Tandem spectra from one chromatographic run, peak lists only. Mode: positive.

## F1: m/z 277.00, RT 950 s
179.101  100

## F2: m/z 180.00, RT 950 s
108.081  100

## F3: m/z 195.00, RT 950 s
167.066  100
121.026  66
95.048  59
77.039  55
93.035  26
95.060  21
65.040  9
149.068  7

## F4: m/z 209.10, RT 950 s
149.095  100

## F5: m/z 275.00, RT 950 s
133.103  100
104.107  88

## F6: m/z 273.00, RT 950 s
216.956  100

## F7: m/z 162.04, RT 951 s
73.029  100
116.070  58
70.065  19
132.084  18

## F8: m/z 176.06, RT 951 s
176.144  100

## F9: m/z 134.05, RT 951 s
64.925  100

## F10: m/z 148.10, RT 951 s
148.105  100
148.086  15

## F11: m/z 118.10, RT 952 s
58.064  100
59.073  29
61.933  3

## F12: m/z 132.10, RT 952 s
62.930  100
103.955  14
61.928  7

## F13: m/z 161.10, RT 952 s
128.065  100

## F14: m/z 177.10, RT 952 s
149.027  100
115.056  88
149.018  75

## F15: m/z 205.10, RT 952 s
123.087  100
93.038  65

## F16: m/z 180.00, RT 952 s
73.027  100

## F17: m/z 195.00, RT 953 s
95.050  100
121.027  90
149.063  79
77.040  72
167.068  30
163.070  30
167.085  18
95.058  14
93.034  9
107.085  5
105.033  5

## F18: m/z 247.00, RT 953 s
247.242  100
247.165  50
247.216  50

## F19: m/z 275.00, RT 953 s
104.102  100

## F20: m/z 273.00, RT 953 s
81.067  100

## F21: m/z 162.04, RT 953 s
73.028  100
116.069  90
146.094  28
134.070  27
70.065  19
116.077  19

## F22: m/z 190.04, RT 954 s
144.087  100

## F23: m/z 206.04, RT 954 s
206.116  100

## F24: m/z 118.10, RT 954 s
58.065  100
59.073  22
76.932  20
72.940  13
59.933  9
61.928  7
55.934  3

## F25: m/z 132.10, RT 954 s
62.929  100
103.955  41
102.952  10
61.925  3

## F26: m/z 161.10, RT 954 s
161.102  100
133.063  73
146.078  50
131.056  32
131.042  29
118.066  27
128.058  7

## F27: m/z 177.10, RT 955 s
149.022  100
135.924  29
91.051  18
121.029  14
65.036  10

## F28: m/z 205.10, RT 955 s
149.026  100
123.081  25
77.034  20

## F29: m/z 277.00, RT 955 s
67.053  100
93.069  51
57.070  40
56.048  39

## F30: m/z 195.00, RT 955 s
167.068  100
121.027  72
95.050  68
77.039  63
163.078  32
149.067  31
133.102  17
65.038  11
177.088  8
67.047  5

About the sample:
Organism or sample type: Mus musculus
Instrument: ABI Sciex 5600 TripleTOF
Preparation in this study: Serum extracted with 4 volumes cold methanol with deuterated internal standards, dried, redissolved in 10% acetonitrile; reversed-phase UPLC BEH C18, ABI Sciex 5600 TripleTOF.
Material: serum
Treatment: none (chow diet)
Genotype: Ahr heterozygous (Ahr+/-)
Sample: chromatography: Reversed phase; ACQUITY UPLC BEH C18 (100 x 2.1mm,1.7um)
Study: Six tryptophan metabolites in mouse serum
